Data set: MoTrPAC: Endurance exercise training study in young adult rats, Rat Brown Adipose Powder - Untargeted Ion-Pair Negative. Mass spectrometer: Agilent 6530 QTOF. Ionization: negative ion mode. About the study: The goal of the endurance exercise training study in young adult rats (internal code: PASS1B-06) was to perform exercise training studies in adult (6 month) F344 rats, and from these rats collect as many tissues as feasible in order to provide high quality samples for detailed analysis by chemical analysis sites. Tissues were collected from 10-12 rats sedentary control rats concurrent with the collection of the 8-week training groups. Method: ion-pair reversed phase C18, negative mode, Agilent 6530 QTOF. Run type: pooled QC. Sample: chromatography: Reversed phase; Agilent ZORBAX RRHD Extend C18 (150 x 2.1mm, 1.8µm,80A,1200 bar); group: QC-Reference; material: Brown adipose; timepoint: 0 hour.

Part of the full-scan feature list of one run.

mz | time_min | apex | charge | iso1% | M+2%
425.013 | 13.22 | 2.3e3 | - | - | -
573.021 | 13.24 | 4.6e3 | - | - | -
451.006 | 13.24 | 3.4e3 | - | - | -
431.007 | 13.24 | 2.7e3 | - | - | -
538.023 | 13.24 | 2.3e3 | - | - | -
417.007 | 13.24 | 2.0e3 | - | - | -
659.036 | 13.25 | 5.7e3 | - | - | -
727.039 | 13.25 | 4.4e3 | 1 | 49 | -
531.023 | 13.25 | 4.0e3 | - | - | -
534.024 | 13.25 | 2.4e3 | - | - | -
684.040 | 13.25 | 2.4e3 | - | - | -
379.002 | 13.25 | 2.2e3 | - | - | -
502.016 | 13.25 | 2.1e3 | - | - | -
583.028 | 13.27 | 5.9e3 | - | - | -
615.030 | 13.27 | 5.6e3 | - | - | -
505.016 | 13.27 | 5.1e3 | - | - | -
527.021 | 13.27 | 3.9e3 | - | - | -
666.043 | 13.27 | 2.7e3 | - | - | -
590.035 | 13.27 | 2.5e3 | - | - | -
407.001 | 13.27 | 2.2e3 | - | - | -
560.035 | 13.27 | 2.2e3 | - | - | -
879.053 | 13.27 | 2.2e3 | - | - | -
597.028 | 13.29 | 5.7e3 | - | - | -
579.028 | 13.29 | 5.5e3 | - | - | -
581.024 | 13.29 | 5.4e3 | - | - | -
549.016 | 13.29 | 5.2e3 | - | - | -
673.039 | 13.29 | 4.7e3 | - | - | -
491.008 | 13.29 | 3.9e3 | - | - | -
477.015 | 13.29 | 3.7e3 | - | - | -
433.007 | 13.29 | 3.0e3 | - | - | -
672.045 | 13.29 | 3.0e3 | - | - | -
608.036 | 13.29 | 3.0e3 | - | - | -
795.043 | 13.29 | 2.7e3 | - | - | -
520.021 | 13.29 | 2.2e3 | - | - | -
847.056 | 13.29 | 2.2e3 | - | - | -
500.017 | 13.29 | 2.1e3 | - | - | -
601.028 | 13.30 | 7.1e3 | - | - | -
611.030 | 13.30 | 5.5e3 | - | - | -
565.027 | 13.30 | 5.3e3 | 1 | 47 | -
575.027 | 13.30 | 4.8e3 | - | - | -
703.041 | 13.30 | 4.6e3 | 1 | 50 | -
607.032 | 13.30 | 4.6e3 | - | - | -
609.033 | 13.30 | 4.6e3 | 1 | 63 | -
529.018 | 13.30 | 4.3e3 | 1 | 52 | -
789.052 | 13.30 | 3.5e3 | - | - | -
594.033 | 13.30 | 3.4e3 | - | - | -
507.012 | 13.30 | 3.4e3 | 1 | 45 | -
656.049 | 13.30 | 3.1e3 | - | - | -
783.054 | 13.30 | 2.9e3 | - | - | -
437.008 | 13.30 | 2.9e3 | - | - | -
620.038 | 13.30 | 2.9e3 | - | - | -
817.055 | 13.30 | 2.8e3 | - | - | -
62.987 | 13.30 | 2.5e3 | - | - | -
449.011 | 13.30 | 2.4e3 | - | - | -
445.007 | 13.30 | 2.4e3 | - | - | -
60.187 | 13.30 | 2.4e3 | - | - | -
443.004 | 13.30 | 2.3e3 | - | - | -
544.029 | 13.30 | 2.3e3 | - | - | -
60.266 | 13.30 | 2.2e3 | - | - | -
857.053 | 13.30 | 2.1e3 | - | - | -
50.001 | 13.30 | 2.0e3 | - | - | -
555.017 | 13.32 | 5.9e3 | - | - | -
551.026 | 13.32 | 5.4e3 | - | - | -
483.014 | 13.32 | 3.8e3 | 1 | 49 | -
588.027 | 13.32 | 3.3e3 | - | - | -
688.038 | 13.32 | 2.7e3 | - | - | -
60.226 | 13.32 | 2.6e3 | - | - | -
694.043 | 13.32 | 2.6e3 | - | - | -
584.031 | 13.32 | 2.6e3 | - | - | -
833.046 | 13.32 | 2.5e3 | - | - | -
855.055 | 13.32 | 2.4e3 | - | - | -
740.041 | 13.32 | 2.1e3 | - | - | -
623.031 | 13.33 | 4.9e3 | - | - | -
515.016 | 13.33 | 4.7e3 | - | - | -
667.034 | 13.33 | 4.5e3 | - | - | -
553.022 | 13.33 | 3.9e3 | 1 | 52 | -
493.015 | 13.33 | 3.5e3 | - | - | -
598.036 | 13.33 | 3.3e3 | - | - | -
309.102 | 13.33 | 3.1e3 | - | - | -
570.026 | 13.33 | 3.0e3 | - | - | -
815.054 | 13.33 | 3.0e3 | - | - | -
497.240 | 13.33 | 2.6e3 | - | - | -
662.040 | 13.33 | 2.6e3 | - | - | -
636.038 | 13.33 | 2.4e3 | - | - | -
374.998 | 13.33 | 2.1e3 | - | - | -
537.019 | 13.35 | 6.5e3 | - | - | -
645.031 | 13.35 | 6.1e3 | - | - | -
631.026 | 13.35 | 5.8e3 | - | - | -
675.035 | 13.35 | 5.5e3 | - | - | -
677.035 | 13.35 | 5.5e3 | - | - | -
685.039 | 13.35 | 4.5e3 | - | - | -
585.028 | 13.35 | 4.4e3 | - | - | -
541.012 | 13.35 | 4.4e3 | - | - | -
535.016 | 13.35 | 4.1e3 | 1 | 49 | -
763.047 | 13.35 | 3.4e3 | - | - | -
596.031 | 13.35 | 3.4e3 | - | - | -
696.039 | 13.35 | 3.4e3 | - | - | -
580.036 | 13.35 | 3.2e3 | - | - | -
602.029 | 13.35 | 2.9e3 | - | - | -
837.052 | 13.35 | 2.8e3 | - | - | -
592.029 | 13.35 | 2.4e3 | - | - | -
841.046 | 13.35 | 2.2e3 | - | - | -
427.005 | 13.35 | 2.2e3 | - | - | -
409.004 | 13.35 | 2.1e3 | - | - | -
776.060 | 13.35 | 2.1e3 | - | - | -
875.062 | 13.35 | 2.0e3 | - | - | -
881.061 | 13.35 | 2.0e3 | - | - | -
643.033 | 13.37 | 6.4e3 | - | - | -
549.022 | 13.37 | 5.8e3 | - | - | -
657.034 | 13.37 | 5.2e3 | - | - | -
729.040 | 13.37 | 5.0e3 | - | - | -
605.023 | 13.37 | 4.9e3 | 1 | 56 | -
533.021 | 13.37 | 4.8e3 | - | - | -
589.026 | 13.37 | 4.6e3 | - | - | -
591.028 | 13.37 | 4.6e3 | 1 | 57 | -
603.031 | 13.37 | 4.5e3 | - | - | -
543.023 | 13.37 | 4.3e3 | - | - | -
773.046 | 13.37 | 4.1e3 | - | - | -
511.017 | 13.37 | 4.1e3 | 1 | 42 | 100
100.934 | 13.37 | 3.7e3 | - | - | -
525.019 | 13.37 | 3.5e3 | - | - | -
439.006 | 13.37 | 3.3e3 | - | - | -
457.004 | 13.37 | 3.3e3 | - | - | -
582.030 | 13.37 | 3.2e3 | - | - | -
612.037 | 13.37 | 3.0e3 | - | - | -
811.046 | 13.37 | 2.9e3 | - | - | -
807.046 | 13.37 | 2.8e3 | 1 | 55 | -
682.032 | 13.37 | 2.7e3 | - | - | -
680.039 | 13.37 | 2.6e3 | - | - | -
514.021 | 13.37 | 2.6e3 | - | - | -
663.029 | 13.38 | 5.7e3 | 1 | 61 | -
639.037 | 13.38 | 4.8e3 | - | - | -
749.050 | 13.38 | 4.4e3 | - | - | -
757.043 | 13.38 | 4.2e3 | - | - | -
517.020 | 13.38 | 4.2e3 | - | - | -
561.023 | 13.38 | 4.2e3 | - | - | -
634.037 | 13.38 | 3.2e3 | - | - | -
419.001 | 13.38 | 2.8e3 | - | - | -
568.017 | 13.38 | 2.5e3 | - | - | -
770.047 | 13.38 | 2.2e3 | - | - | -
875.051 | 13.38 | 2.1e3 | - | - | -
599.025 | 13.40 | 6.0e3 | - | - | -
709.036 | 13.40 | 5.5e3 | - | - | -
625.032 | 13.40 | 5.4e3 | - | - | -
731.039 | 13.40 | 4.6e3 | - | - | -
577.021 | 13.40 | 4.6e3 | - | - | -
521.012 | 13.40 | 3.6e3 | - | - | -
803.046 | 13.40 | 3.2e3 | - | - | -
833.059 | 13.40 | 3.0e3 | - | - | -
481.004 | 13.40 | 2.8e3 | - | - | -
827.056 | 13.40 | 2.7e3 | - | - | -
604.024 | 13.40 | 2.6e3 | - | - | -
826.034 | 13.40 | 2.6e3 | - | - | -
520.013 | 13.40 | 2.3e3 | - | - | -
380.999 | 13.40 | 2.2e3 | - | - | -
540.316 | 13.40 | 2.0e3 | - | - | -
587.021 | 13.42 | 7.1e3 | - | - | -
569.025 | 13.42 | 6.6e3 | - | - | -
647.034 | 13.42 | 5.6e3 | - | - | -
523.012 | 13.42 | 5.4e3 | - | - | -
641.032 | 13.42 | 5.3e3 | - | - | -
655.035 | 13.42 | 4.8e3 | - | - | -
673.034 | 13.42 | 4.6e3 | - | - | -
495.011 | 13.42 | 4.6e3 | 1 | 24 | -
533.012 | 13.42 | 4.2e3 | - | - | -
491.003 | 13.42 | 4.0e3 | - | - | -
771.045 | 13.42 | 3.8e3 | - | - | -
628.036 | 13.42 | 3.6e3 | - | - | -
483.006 | 13.42 | 3.4e3 | - | - | -
503.008 | 13.42 | 3.3e3 | - | - | -
684.038 | 13.42 | 3.3e3 | - | - | -
797.047 | 13.42 | 3.3e3 | 1 | 54 | -
823.051 | 13.42 | 3.0e3 | - | - | -
825.051 | 13.42 | 3.0e3 | - | - | -
706.043 | 13.42 | 2.9e3 | - | - | -
819.051 | 13.42 | 2.9e3 | - | - | -
598.027 | 13.42 | 2.9e3 | - | - | -
835.052 | 13.42 | 2.9e3 | - | - | -
821.048 | 13.42 | 2.7e3 | - | - | -
550.017 | 13.42 | 2.6e3 | - | - | -
843.054 | 13.42 | 2.6e3 | - | - | -
768.055 | 13.42 | 2.5e3 | - | - | -
889.059 | 13.42 | 2.3e3 | - | - | -
748.054 | 13.42 | 2.2e3 | - | - | -
839.063 | 13.42 | 2.1e3 | - | - | -
584.034 | 13.42 | 2.0e3 | - | - | -
613.027 | 13.43 | 5.7e3 | 1 | 56 | -
458.239 | 13.43 | 5.4e3 | - | - | -
699.039 | 13.43 | 4.8e3 | 1 | 55 | -
671.036 | 13.43 | 4.7e3 | - | - | -
449.151 | 13.43 | 4.1e3 | - | - | -
761.045 | 13.43 | 3.7e3 | - | - | -
473.006 | 13.43 | 3.7e3 | - | - | -
640.040 | 13.43 | 3.6e3 | - | - | -
801.050 | 13.43 | 3.3e3 | - | - | -
817.047 | 13.43 | 3.0e3 | - | - | -
650.030 | 13.43 | 2.8e3 | - | - | -
445.003 | 13.43 | 2.8e3 | - | - | -
849.054 | 13.43 | 2.6e3 | - | - | -
552.029 | 13.43 | 2.6e3 | - | - | -
